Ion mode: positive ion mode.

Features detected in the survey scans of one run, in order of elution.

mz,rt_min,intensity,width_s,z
363.143,3.05,1.4e1,3,-
318.139,3.05,7.1e0,4,-
253.127,3.08,9.2e1,2,-
143.956,3.08,9.1e0,6,-
229.163,3.09,1.0e2,8,-
149.046,3.09,3.0e1,4,-
230.162,3.09,1.2e1,3,-
265.162,3.11,8.7e1,5,-
149.954,3.11,1.1e1,3,-
132.108,3.11,1.1e1,3,-
488.284,3.15,9.1e0,3,-
110.020,3.15,8.8e0,9,-
447.212,3.15,7.8e0,5,-
158.968,3.15,8.3e1,24,-
171.126,3.15,9.1e0,4,-
102.089,3.15,8.1e0,7,-
128.952,3.16,3.6e1,4,-
114.084,3.16,1.5e1,2,-
116.072,3.16,1.3e1,3,-
115.970,3.16,1.0e1,4,-
120.080,3.18,8.6e0,7,-
146.068,3.19,5.2e1,3,-
128.956,3.19,4.3e1,8,-
530.133,3.21,1.7e1,4,-
173.098,3.21,9.1e0,3,-
295.172,3.22,8.1e1,3,-
111.018,3.23,2.4e1,4,-
744.251,3.24,1.6e1,4,-
114.070,3.26,9.1e0,3,-
128.954,3.29,4.7e1,6,-
439.090,3.30,1.5e1,4,-
334.161,3.31,9.1e0,4,-
130.972,3.31,4.6e1,11,-
186.955,3.31,1.7e1,3,-
403.183,3.31,9.1e0,4,-
261.147,3.32,4.4e1,6,-
265.158,3.33,9.1e1,4,-
102.093,3.33,7.1e0,4,-
111.024,3.35,2.9e1,13,-
110.016,3.37,7.1e0,9,-
